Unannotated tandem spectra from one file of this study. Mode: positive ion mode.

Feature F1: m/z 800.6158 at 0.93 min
mz,intensity
800.6158,999

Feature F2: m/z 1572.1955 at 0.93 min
mz,intensity
1572.1956,999

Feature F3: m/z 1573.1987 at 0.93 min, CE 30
mz,intensity
125.0000,110
174.7963,31
184.0734,999
185.0768,49
198.0890,13
786.6013,83
787.6046,37
800.6184,35
801.6211,23
1573.1979,649

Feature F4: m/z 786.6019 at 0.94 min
mz,intensity
786.6016,999

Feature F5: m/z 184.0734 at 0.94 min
mz,intensity
184.0733,999

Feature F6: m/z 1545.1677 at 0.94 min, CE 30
mz,intensity
125.0000,114
184.0734,999
185.0768,45
786.6014,448
787.6045,310
1545.1671,71

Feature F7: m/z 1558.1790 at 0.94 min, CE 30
mz,intensity
125.0001,107
184.0735,999
786.6016,218
800.6183,296
1558.1798,117

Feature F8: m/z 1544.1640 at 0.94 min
mz,intensity
1544.1630,999

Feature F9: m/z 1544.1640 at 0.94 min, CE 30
mz,intensity
125.0000,108
184.0734,999
786.6012,746
1544.1635,114

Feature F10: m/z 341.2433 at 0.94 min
mz,intensity
341.2433,999

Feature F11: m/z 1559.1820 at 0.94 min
mz,intensity
1558.1799,999
1559.1838,952

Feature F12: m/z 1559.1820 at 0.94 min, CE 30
mz,intensity
125.0000,95
184.0734,999
185.0768,49
786.6013,195
787.6046,143
800.6178,205
800.6224,85
801.6211,162
801.6256,63
1559.1818,197

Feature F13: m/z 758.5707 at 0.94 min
mz,intensity
758.5705,999

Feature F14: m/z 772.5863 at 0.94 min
mz,intensity
772.5865,999

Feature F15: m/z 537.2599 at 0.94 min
mz,intensity
123.0555,344
156.1020,38
171.1492,37
280.2637,119
281.1385,37
282.2791,273
283.2824,52
294.2428,77
296.2584,124
299.1492,39
299.1599,56
308.2219,37
415.2117,999
416.2145,254
417.2170,42
432.2381,505
433.2413,140
537.2599,48

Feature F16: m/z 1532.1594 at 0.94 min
mz,intensity
1530.1509,963
1532.1594,999

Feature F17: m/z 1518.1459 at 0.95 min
mz,intensity
1516.1315,639
1518.1434,999

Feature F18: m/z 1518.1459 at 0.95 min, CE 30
mz,intensity
109.1015,12
125.0001,113
184.0734,999
185.0768,30
303.4904,17
303.4939,21
603.5354,105
604.5387,112
605.5439,45
758.5702,73
759.5736,95
760.5847,284
786.6014,402
787.6046,73
788.6094,46
1518.1464,86

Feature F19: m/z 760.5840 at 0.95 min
mz,intensity
760.5833,999

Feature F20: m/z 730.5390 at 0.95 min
mz,intensity
730.5388,999

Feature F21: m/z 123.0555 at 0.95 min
mz,intensity
123.0555,999

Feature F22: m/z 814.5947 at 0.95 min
mz,intensity
814.5950,999

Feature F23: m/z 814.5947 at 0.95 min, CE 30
mz,intensity
60.0815,33
71.0736,12
86.0970,167
104.1075,18
125.0001,75
184.0734,999
814.5945,198

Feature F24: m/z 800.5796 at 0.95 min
mz,intensity
800.5794,999

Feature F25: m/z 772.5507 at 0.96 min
mz,intensity
772.5500,999

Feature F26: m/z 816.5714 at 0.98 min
mz,intensity
816.5713,999

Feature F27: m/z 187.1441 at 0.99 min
mz,intensity
186.1490,102
187.1442,999

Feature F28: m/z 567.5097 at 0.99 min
mz,intensity
567.5099,999

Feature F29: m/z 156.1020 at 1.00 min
mz,intensity
152.1071,14
156.1020,999

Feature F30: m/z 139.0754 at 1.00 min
mz,intensity
135.0805,282
139.0754,999

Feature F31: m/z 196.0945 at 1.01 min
mz,intensity
196.0945,999

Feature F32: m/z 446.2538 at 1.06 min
mz,intensity
446.2535,999

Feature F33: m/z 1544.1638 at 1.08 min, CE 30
mz,intensity
125.0000,116
184.0733,999
758.5681,10
786.6010,639
1544.1631,149

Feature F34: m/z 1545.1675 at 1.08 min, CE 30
mz,intensity
124.9999,119
184.0733,999
185.0767,47
303.4998,11
786.6007,404
787.6039,275
1545.1661,109

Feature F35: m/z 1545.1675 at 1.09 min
mz,intensity
282.2791,49
296.2584,31
415.2117,205
416.2148,54
432.2383,108
433.2415,29
758.5710,218
759.5742,101
760.5839,111
761.5889,43
772.5867,55
773.5903,27
786.6022,999
787.6039,484
788.6085,170
789.6132,40
800.6157,142
801.6188,71

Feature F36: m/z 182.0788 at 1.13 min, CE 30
mz,intensity
55.0571,39
67.9248,45
69.0707,53
81.0704,75
83.0860,38
91.0547,58
93.0703,68
95.0859,100
109.1014,74
123.0806,63
123.1172,50
138.0524,135
140.1068,48
163.9424,44
166.1696,49
166.9856,44
182.0787,999

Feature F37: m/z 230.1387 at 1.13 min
mz,intensity
226.1438,331
230.1387,999

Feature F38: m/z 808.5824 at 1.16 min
mz,intensity
808.5823,999

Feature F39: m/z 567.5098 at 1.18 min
mz,intensity
567.5098,999

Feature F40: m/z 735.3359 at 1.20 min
mz,intensity
735.3358,999

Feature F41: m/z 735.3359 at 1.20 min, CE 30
mz,intensity
71.0210,10
86.0969,30
92.1018,10
125.0000,28
181.2060,10
184.0733,212
185.0769,36
321.1297,26
321.1316,24
353.1609,10
437.1931,999
437.2440,17
479.3709,14
536.1507,11

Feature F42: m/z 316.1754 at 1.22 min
mz,intensity
316.1755,999

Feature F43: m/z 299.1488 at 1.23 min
mz,intensity
299.1488,999

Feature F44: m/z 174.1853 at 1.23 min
mz,intensity
174.1853,999

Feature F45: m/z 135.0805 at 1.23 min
mz,intensity
135.0805,999

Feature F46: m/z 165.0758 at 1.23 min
mz,intensity
165.0758,999

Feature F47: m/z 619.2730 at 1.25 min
mz,intensity
619.2730,999

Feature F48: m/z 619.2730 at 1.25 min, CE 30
mz,intensity
321.1306,999

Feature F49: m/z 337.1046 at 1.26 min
mz,intensity
337.1046,999

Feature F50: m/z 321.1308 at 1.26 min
mz,intensity
321.1308,999

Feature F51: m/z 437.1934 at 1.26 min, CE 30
mz,intensity
54.9676,8
60.9424,10
78.8900,7
80.8992,8
86.0326,7
112.9569,8
113.0600,12
192.9642,10
204.0026,10
273.8545,8
276.2434,8
303.1206,16
312.2147,9
313.7773,9
314.6583,8
370.7884,9
437.1934,999

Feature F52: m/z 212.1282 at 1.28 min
mz,intensity
212.1282,999

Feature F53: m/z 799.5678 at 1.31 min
mz,intensity
798.5640,999
799.5674,548

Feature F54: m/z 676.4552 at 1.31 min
mz,intensity
676.4554,999

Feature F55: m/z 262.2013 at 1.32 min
mz,intensity
262.2013,999

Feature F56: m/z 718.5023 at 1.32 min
mz,intensity
718.5024,999

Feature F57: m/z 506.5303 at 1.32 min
mz,intensity
506.5300,999

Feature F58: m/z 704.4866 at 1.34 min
mz,intensity
704.4866,999

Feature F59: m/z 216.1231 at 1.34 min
mz,intensity
212.1281,751
216.1231,999

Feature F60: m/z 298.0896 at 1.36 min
mz,intensity
298.0897,999
